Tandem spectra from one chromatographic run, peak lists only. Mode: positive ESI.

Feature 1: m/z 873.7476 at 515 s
mz: 184.0722 | ab: 17
mz: 786.6013 | ab: 2
mz: 814.5771 | ab: 3
mz: 815.7003 | ab: 100
mz: 873.7476 | ab: 20

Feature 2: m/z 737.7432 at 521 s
mz: 59.0633 | ab: 28
mz: 88.1138 | ab: 6
mz: 101.1087 | ab: 5
mz: 102.1275 | ab: 25
mz: 179.0010 | ab: 6
mz: 250.2531 | ab: 4
mz: 264.2666 | ab: 8
mz: 265.2709 | ab: 8
mz: 282.2807 | ab: 3
mz: 431.2834 | ab: 5
mz: 432.2883 | ab: 10
mz: 579.5324 | ab: 5
mz: 590.6225 | ab: 4
mz: 601.6085 | ab: 3
mz: 602.6069 | ab: 6
mz: 618.6165 | ab: 26
mz: 619.6224 | ab: 17
mz: 620.6263 | ab: 61
mz: 636.6293 | ab: 14
mz: 637.6313 | ab: 7
mz: 638.6359 | ab: 19
mz: 650.6581 | ab: 5
mz: 684.5643 | ab: 5
mz: 702.5759 | ab: 42
mz: 704.5797 | ab: 3
mz: 719.6030 | ab: 3
mz: 720.5223 | ab: 4
mz: 720.5908 | ab: 12
mz: 737.7476 | ab: 100

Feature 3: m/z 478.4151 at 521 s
mz: 88.1133 | ab: 100
mz: 427.8285 | ab: 10

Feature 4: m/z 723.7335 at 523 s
mz: 59.0624 | ab: 4
mz: 88.1133 | ab: 23
mz: 147.1168 | ab: 1
mz: 149.1342 | ab: 1
mz: 161.1346 | ab: 1
mz: 250.2519 | ab: 2
mz: 264.2658 | ab: 1
mz: 264.2744 | ab: 1
mz: 302.2191 | ab: 1
mz: 319.2181 | ab: 1
mz: 337.2305 | ab: 1
mz: 338.2372 | ab: 1
mz: 355.1858 | ab: 2
mz: 369.3513 | ab: 19
mz: 370.3530 | ab: 25
mz: 600.6135 | ab: 1
mz: 606.6142 | ab: 1
mz: 608.5779 | ab: 1
mz: 618.6196 | ab: 17
mz: 624.6171 | ab: 5
mz: 624.6375 | ab: 3
mz: 632.6255 | ab: 1
mz: 636.5543 | ab: 2
mz: 636.6264 | ab: 5
mz: 650.6389 | ab: 1
mz: 663.4293 | ab: 1
mz: 663.4466 | ab: 2
mz: 663.4838 | ab: 1
mz: 670.5544 | ab: 1
mz: 688.5697 | ab: 4
mz: 688.6376 | ab: 1
mz: 706.4772 | ab: 1
mz: 706.5093 | ab: 2
mz: 706.5743 | ab: 2
mz: 706.6227 | ab: 1
mz: 723.7317 | ab: 100

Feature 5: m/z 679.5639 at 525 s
mz: 59.0635 | ab: 2
mz: 147.1170 | ab: 1
mz: 151.1470 | ab: 1
mz: 161.1307 | ab: 2
mz: 165.1630 | ab: 1
mz: 205.1938 | ab: 1
mz: 219.2089 | ab: 2
mz: 229.1967 | ab: 2
mz: 259.2401 | ab: 2
mz: 273.2482 | ab: 2
mz: 293.2101 | ab: 14
mz: 311.2223 | ab: 7
mz: 369.3491 | ab: 50
mz: 511.2435 | ab: 1
mz: 567.3330 | ab: 1
mz: 581.5336 | ab: 1
mz: 592.4044 | ab: 2
mz: 606.4301 | ab: 1
mz: 620.5110 | ab: 1
mz: 679.5621 | ab: 100

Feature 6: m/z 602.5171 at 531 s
mz: 88.0762 | ab: 2
mz: 88.1131 | ab: 44
mz: 89.0619 | ab: 1
mz: 133.0809 | ab: 2
mz: 177.1115 | ab: 2
mz: 195.1185 | ab: 1
mz: 212.1467 | ab: 3
mz: 252.2685 | ab: 6
mz: 280.2681 | ab: 2
mz: 284.9709 | ab: 2
mz: 384.3397 | ab: 1
mz: 415.2487 | ab: 1
mz: 416.2527 | ab: 4
mz: 416.2762 | ab: 2
mz: 417.2470 | ab: 3
mz: 417.2668 | ab: 2
mz: 519.3185 | ab: 1
mz: 525.2228 | ab: 1
mz: 537.2706 | ab: 6
mz: 551.2977 | ab: 2
mz: 555.2850 | ab: 2
mz: 567.5381 | ab: 2
mz: 567.5734 | ab: 1
mz: 584.5754 | ab: 5
mz: 585.4339 | ab: 2
mz: 585.4482 | ab: 2
mz: 585.5633 | ab: 3
mz: 602.5164 | ab: 100

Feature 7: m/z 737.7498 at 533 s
mz: 88.1135 | ab: 36
mz: 264.2688 | ab: 5
mz: 282.2796 | ab: 1
mz: 614.6241 | ab: 2
mz: 632.6332 | ab: 32
mz: 650.6443 | ab: 12
mz: 702.5753 | ab: 2
mz: 737.7490 | ab: 100

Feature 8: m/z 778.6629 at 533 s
mz: 88.1139 | ab: 2
mz: 193.0170 | ab: 3
mz: 209.0113 | ab: 2
mz: 221.0480 | ab: 14
mz: 237.0425 | ab: 3
mz: 461.2955 | ab: 6
mz: 473.3319 | ab: 21
mz: 489.3259 | ab: 2
mz: 491.3375 | ab: 4
mz: 575.5016 | ab: 5
mz: 672.6263 | ab: 5
mz: 713.5815 | ab: 2
mz: 725.6102 | ab: 12
mz: 743.6208 | ab: 85
mz: 760.6440 | ab: 3
mz: 761.6322 | ab: 12
mz: 778.6557 | ab: 100

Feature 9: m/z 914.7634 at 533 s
mz: 88.1119 | ab: 3
mz: 184.0692 | ab: 2
mz: 264.2632 | ab: 1
mz: 571.3206 | ab: 2
mz: 597.4858 | ab: 1
mz: 599.4987 | ab: 1
mz: 601.5342 | ab: 1
mz: 603.5234 | ab: 2
mz: 617.5334 | ab: 2
mz: 656.6479 | ab: 1
mz: 672.6302 | ab: 10
mz: 673.6450 | ab: 6
mz: 731.5851 | ab: 1
mz: 794.5499 | ab: 1
mz: 813.6808 | ab: 1
mz: 838.6928 | ab: 1
mz: 852.4830 | ab: 1
mz: 852.6190 | ab: 1
mz: 854.5818 | ab: 3
mz: 854.6115 | ab: 4
mz: 854.7263 | ab: 1
mz: 856.5759 | ab: 1
mz: 856.6957 | ab: 1
mz: 878.7076 | ab: 1
mz: 879.7369 | ab: 12
mz: 879.7618 | ab: 5
mz: 884.6650 | ab: 1
mz: 896.7792 | ab: 4
mz: 897.6887 | ab: 1
mz: 900.6682 | ab: 1
mz: 914.7681 | ab: 100

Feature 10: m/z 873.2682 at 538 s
mz: 59.0638 | ab: 6
mz: 184.0717 | ab: 11
mz: 573.4583 | ab: 3
mz: 603.5349 | ab: 2
mz: 604.5281 | ab: 2
mz: 688.6214 | ab: 2
mz: 786.6004 | ab: 98
mz: 814.5807 | ab: 3
mz: 815.6913 | ab: 13
mz: 823.6901 | ab: 3
mz: 837.6755 | ab: 7
mz: 873.2657 | ab: 100

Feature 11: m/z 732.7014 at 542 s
mz: 88.1132 | ab: 14
mz: 133.0855 | ab: 1
mz: 177.1143 | ab: 1
mz: 184.0718 | ab: 8
mz: 193.0135 | ab: 1
mz: 369.3502 | ab: 2
mz: 370.3562 | ab: 4
mz: 371.3602 | ab: 2
mz: 373.2747 | ab: 1
mz: 547.3271 | ab: 3
mz: 674.6428 | ab: 2
mz: 697.5736 | ab: 1
mz: 715.5366 | ab: 1
mz: 715.5953 | ab: 3
mz: 732.6967 | ab: 100

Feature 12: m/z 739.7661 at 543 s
mz: 88.1133 | ab: 28
mz: 437.3601 | ab: 1
mz: 483.3384 | ab: 1
mz: 556.5244 | ab: 1
mz: 581.5384 | ab: 1
mz: 634.6547 | ab: 6
mz: 648.6569 | ab: 1
mz: 652.6570 | ab: 13
mz: 666.6670 | ab: 1
mz: 680.4833 | ab: 1
mz: 704.5851 | ab: 2
mz: 722.5640 | ab: 1
mz: 722.6436 | ab: 1
mz: 722.6967 | ab: 1
mz: 739.7631 | ab: 100

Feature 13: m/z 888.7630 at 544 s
mz: 184.0738 | ab: 4
mz: 259.2067 | ab: 2
mz: 523.4528 | ab: 2
mz: 571.4731 | ab: 6
mz: 573.4874 | ab: 6
mz: 575.5009 | ab: 10
mz: 577.5222 | ab: 7
mz: 597.4889 | ab: 17
mz: 787.6096 | ab: 10
mz: 801.6852 | ab: 10
mz: 829.5980 | ab: 6
mz: 830.7271 | ab: 3
mz: 835.7086 | ab: 4
mz: 853.7264 | ab: 100
mz: 871.7228 | ab: 4
mz: 885.8904 | ab: 2
mz: 888.7535 | ab: 70

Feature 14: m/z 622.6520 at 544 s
mz: 88.1110 | ab: 1
mz: 254.2392 | ab: 1
mz: 264.2641 | ab: 1
mz: 268.2993 | ab: 21
mz: 282.2763 | ab: 1
mz: 286.3109 | ab: 4
mz: 354.3712 | ab: 7
mz: 587.6102 | ab: 3
mz: 604.5983 | ab: 4
mz: 604.6356 | ab: 24
mz: 605.6174 | ab: 5
mz: 605.6507 | ab: 1
mz: 622.6469 | ab: 100

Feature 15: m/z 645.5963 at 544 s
mz: 57.0753 | ab: 21
mz: 71.0872 | ab: 15
mz: 85.1035 | ab: 16
mz: 98.9833 | ab: 44
mz: 99.1181 | ab: 23
mz: 113.1306 | ab: 20
mz: 127.1467 | ab: 14
mz: 133.0848 | ab: 10
mz: 133.0990 | ab: 6
mz: 141.1630 | ab: 8
mz: 177.1097 | ab: 15
mz: 183.2083 | ab: 67
mz: 281.1786 | ab: 10
mz: 281.1934 | ab: 46
mz: 369.3514 | ab: 57
mz: 459.2596 | ab: 22
mz: 459.2748 | ab: 14
mz: 460.2890 | ab: 63
mz: 463.3634 | ab: 7
mz: 463.3932 | ab: 100
mz: 463.4282 | ab: 7
mz: 610.5703 | ab: 17
mz: 627.5976 | ab: 17
mz: 628.4625 | ab: 13

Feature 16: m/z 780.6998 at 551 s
mz: 88.1145 | ab: 6
mz: 102.1273 | ab: 7
mz: 221.0497 | ab: 6
mz: 222.0460 | ab: 7
mz: 223.0456 | ab: 12
mz: 238.0423 | ab: 2
mz: 239.0378 | ab: 3
mz: 462.2932 | ab: 4
mz: 463.2889 | ab: 5
mz: 473.3258 | ab: 3
mz: 474.3304 | ab: 10
mz: 475.3281 | ab: 22
mz: 491.3281 | ab: 4
mz: 493.3403 | ab: 3
mz: 495.4382 | ab: 3
mz: 507.4129 | ab: 2
mz: 549.4891 | ab: 2
mz: 575.5021 | ab: 5
mz: 577.5166 | ab: 39
mz: 597.4812 | ab: 7
mz: 640.6243 | ab: 14
mz: 679.6124 | ab: 5
mz: 698.6035 | ab: 3
mz: 715.5989 | ab: 5
mz: 721.4720 | ab: 15
mz: 721.4981 | ab: 5
mz: 727.5785 | ab: 3
mz: 727.6214 | ab: 13
mz: 733.5984 | ab: 3
mz: 736.5745 | ab: 3
mz: 745.6225 | ab: 100
mz: 762.6365 | ab: 3
mz: 762.6605 | ab: 2
mz: 763.6422 | ab: 16
mz: 778.0660 | ab: 4

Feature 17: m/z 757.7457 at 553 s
mz: 83.0875 | ab: 1
mz: 100.1129 | ab: 27
mz: 184.0729 | ab: 1
mz: 337.2379 | ab: 4
mz: 338.2434 | ab: 3
mz: 398.2949 | ab: 1
mz: 634.5327 | ab: 1
mz: 696.5734 | ab: 1
mz: 697.5879 | ab: 12
mz: 755.1401 | ab: 1
mz: 755.3073 | ab: 2
mz: 757.7425 | ab: 100

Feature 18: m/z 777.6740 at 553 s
mz: 59.0616 | ab: 7
mz: 59.0681 | ab: 1
mz: 113.0686 | ab: 1
mz: 132.1367 | ab: 3
mz: 133.1389 | ab: 1
mz: 184.0693 | ab: 4
mz: 292.2951 | ab: 5
mz: 592.3427 | ab: 1
mz: 640.6072 | ab: 1
mz: 640.6495 | ab: 3
mz: 641.5811 | ab: 1
mz: 641.6298 | ab: 17
mz: 641.6645 | ab: 1
mz: 642.6582 | ab: 3
mz: 660.6605 | ab: 12
mz: 676.6504 | ab: 1
mz: 676.6720 | ab: 6
mz: 678.6565 | ab: 2
mz: 717.5576 | ab: 4
mz: 735.5771 | ab: 1
mz: 760.7288 | ab: 2
mz: 777.6690 | ab: 100

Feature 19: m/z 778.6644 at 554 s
mz: 193.0169 | ab: 2
mz: 221.0470 | ab: 13
mz: 237.0438 | ab: 3
mz: 461.2844 | ab: 4
mz: 473.3298 | ab: 21
mz: 489.3197 | ab: 3
mz: 491.3344 | ab: 3
mz: 713.5867 | ab: 2
mz: 725.6115 | ab: 7
mz: 731.5726 | ab: 2
mz: 743.6196 | ab: 80
mz: 760.6375 | ab: 4
mz: 761.6075 | ab: 3
mz: 761.6369 | ab: 8
mz: 778.6597 | ab: 100

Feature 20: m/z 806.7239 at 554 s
mz: 88.1138 | ab: 14
mz: 184.0731 | ab: 59
mz: 343.2566 | ab: 15
mz: 382.3302 | ab: 6
mz: 415.2681 | ab: 3
mz: 422.3118 | ab: 3
mz: 495.4431 | ab: 11
mz: 521.4603 | ab: 9
mz: 575.4919 | ab: 20
mz: 575.5226 | ab: 3
mz: 577.5212 | ab: 8
mz: 603.5274 | ab: 19
mz: 623.4996 | ab: 4
mz: 702.5995 | ab: 100
mz: 702.9462 | ab: 2
mz: 746.5435 | ab: 5
mz: 746.6082 | ab: 2
mz: 747.4885 | ab: 11
mz: 771.6481 | ab: 9
mz: 789.6613 | ab: 10
mz: 789.7938 | ab: 5
mz: 804.0038 | ab: 3

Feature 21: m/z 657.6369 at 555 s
mz: 281.0180 | ab: 3
mz: 309.0446 | ab: 8
mz: 310.0449 | ab: 9
mz: 359.3507 | ab: 16
mz: 383.3100 | ab: 3
mz: 440.3742 | ab: 3
mz: 550.2935 | ab: 11
mz: 592.3793 | ab: 24
mz: 622.4144 | ab: 7
mz: 622.4570 | ab: 2
mz: 639.6249 | ab: 100
mz: 639.6611 | ab: 2
mz: 639.6919 | ab: 2
mz: 640.3453 | ab: 8
mz: 640.4382 | ab: 10
mz: 657.6399 | ab: 11

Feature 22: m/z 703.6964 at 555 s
mz: 184.0736 | ab: 100
mz: 344.2655 | ab: 3
mz: 591.4875 | ab: 4
mz: 685.5435 | ab: 6
mz: 685.5854 | ab: 4

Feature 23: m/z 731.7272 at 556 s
mz: 74.0988 | ab: 20
mz: 102.1307 | ab: 3
mz: 125.0017 | ab: 2
mz: 184.0741 | ab: 42
mz: 341.2660 | ab: 6
mz: 503.5107 | ab: 3
mz: 619.5118 | ab: 4
mz: 629.5241 | ab: 2
mz: 671.6214 | ab: 2
mz: 713.7202 | ab: 4
mz: 714.6254 | ab: 3
mz: 731.7202 | ab: 100

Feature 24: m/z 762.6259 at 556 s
mz: 184.0737 | ab: 44
mz: 261.2217 | ab: 7
mz: 263.2362 | ab: 3
mz: 439.3795 | ab: 4
mz: 463.3774 | ab: 61
mz: 465.3928 | ab: 100
mz: 467.4096 | ab: 63
mz: 489.3948 | ab: 19
mz: 491.4102 | ab: 13
mz: 493.4249 | ab: 4
mz: 517.4254 | ab: 64
mz: 519.4393 | ab: 15
mz: 545.4581 | ab: 74
mz: 547.4728 | ab: 17
mz: 573.4872 | ab: 16
mz: 575.5051 | ab: 18
mz: 601.5179 | ab: 74
mz: 680.6190 | ab: 46
mz: 702.5989 | ab: 5
mz: 727.6176 | ab: 7
mz: 745.6337 | ab: 29

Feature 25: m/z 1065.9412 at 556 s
mz: 149.0213 | ab: 17
mz: 279.1566 | ab: 11
mz: 310.3029 | ab: 23
mz: 391.2802 | ab: 100
mz: 640.6075 | ab: 15
mz: 640.6341 | ab: 57
mz: 641.6068 | ab: 4
mz: 643.6086 | ab: 6
mz: 675.6454 | ab: 10
mz: 675.6573 | ab: 13
mz: 675.6736 | ab: 3
mz: 783.5436 | ab: 2
mz: 948.8073 | ab: 5
mz: 1048.8531 | ab: 25
mz: 1065.9528 | ab: 34

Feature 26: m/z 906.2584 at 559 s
mz: 147.0649 | ab: 1
mz: 184.0739 | ab: 12
mz: 207.0316 | ab: 1
mz: 221.0844 | ab: 4
mz: 266.9973 | ab: 1
mz: 281.0518 | ab: 4
mz: 295.1005 | ab: 1
mz: 341.0192 | ab: 5
mz: 355.0699 | ab: 13
mz: 415.0348 | ab: 2
mz: 429.0884 | ab: 18
mz: 503.1072 | ab: 2
mz: 651.1367 | ab: 1
mz: 808.5757 | ab: 1
mz: 837.6715 | ab: 1
mz: 889.2498 | ab: 2
mz: 906.2595 | ab: 100

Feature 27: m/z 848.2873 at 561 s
mz: 102.1293 | ab: 1
mz: 147.0651 | ab: 1
mz: 184.0734 | ab: 5
mz: 207.0320 | ab: 2
mz: 208.0293 | ab: 1
mz: 209.0331 | ab: 1
mz: 221.0839 | ab: 11
mz: 222.0829 | ab: 3
mz: 223.0818 | ab: 3
mz: 264.2661 | ab: 1
mz: 281.0509 | ab: 2
mz: 282.0483 | ab: 1
mz: 283.0543 | ab: 1
mz: 295.1027 | ab: 8
mz: 296.1029 | ab: 4
mz: 297.1022 | ab: 4
mz: 369.1227 | ab: 7
mz: 370.1228 | ab: 5
mz: 371.1227 | ab: 5
mz: 444.1369 | ab: 1
mz: 471.0656 | ab: 1
mz: 520.5110 | ab: 5
mz: 575.4800 | ab: 1
mz: 609.2548 | ab: 1
mz: 723.3431 | ab: 3
mz: 760.5843 | ab: 6
mz: 761.5880 | ab: 22
mz: 790.6307 | ab: 2
mz: 831.2241 | ab: 1
mz: 831.2640 | ab: 3
mz: 838.6671 | ab: 1
mz: 848.2908 | ab: 100

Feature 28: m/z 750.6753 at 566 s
mz: 88.1133 | ab: 19
mz: 361.2732 | ab: 1
mz: 451.3759 | ab: 1
mz: 479.4102 | ab: 1
mz: 493.4240 | ab: 1
mz: 507.4414 | ab: 1
mz: 521.4540 | ab: 1
mz: 709.3770 | ab: 1
mz: 715.5903 | ab: 2
mz: 732.7161 | ab: 1
mz: 750.6723 | ab: 100

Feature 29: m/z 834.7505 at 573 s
mz: 59.0635 | ab: 1
mz: 88.0769 | ab: 1
mz: 88.1131 | ab: 17
mz: 184.0726 | ab: 5
mz: 521.4557 | ab: 1
mz: 523.4725 | ab: 5
mz: 547.4748 | ab: 1
mz: 549.4904 | ab: 1
mz: 575.4991 | ab: 4
mz: 577.5147 | ab: 2
mz: 603.5317 | ab: 2
mz: 758.7122 | ab: 1
mz: 775.5051 | ab: 1
mz: 775.5369 | ab: 1
mz: 775.5740 | ab: 1
mz: 817.7063 | ab: 2
mz: 834.7479 | ab: 100

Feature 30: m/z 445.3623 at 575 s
mz: 57.0763 | ab: 2
mz: 67.0597 | ab: 1
mz: 83.0871 | ab: 2
mz: 83.0929 | ab: 1
mz: 88.1137 | ab: 3
mz: 95.0875 | ab: 1
mz: 97.1011 | ab: 4
mz: 107.0897 | ab: 2
mz: 133.0776 | ab: 3
mz: 135.1190 | ab: 1
mz: 137.0622 | ab: 2
mz: 139.0688 | ab: 1
mz: 139.0782 | ab: 4
mz: 139.1118 | ab: 3
mz: 140.1124 | ab: 1
mz: 165.0470 | ab: 3
mz: 165.0896 | ab: 10
mz: 177.0933 | ab: 6
mz: 177.1647 | ab: 1
mz: 185.1214 | ab: 8
mz: 187.1079 | ab: 3
mz: 189.1299 | ab: 2
mz: 231.1387 | ab: 3
mz: 235.1687 | ab: 1
mz: 289.2909 | ab: 16
mz: 305.2249 | ab: 1
mz: 307.2987 | ab: 11
mz: 307.3183 | ab: 2
mz: 315.1817 | ab: 4
mz: 385.3463 | ab: 2
mz: 399.3659 | ab: 3
mz: 403.3612 | ab: 1
mz: 417.3807 | ab: 6
mz: 427.3598 | ab: 13
mz: 428.3738 | ab: 14
mz: 445.3652 | ab: 100

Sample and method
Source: Homo sapiens
Method: positive mode
Clinical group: control (non-SIDS death)
Material: postmortem serum
Data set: Metabolomics Workbench ST000673 - GNPS - Lipidomics in (SIDS) Sudden Infant Death Syndrome
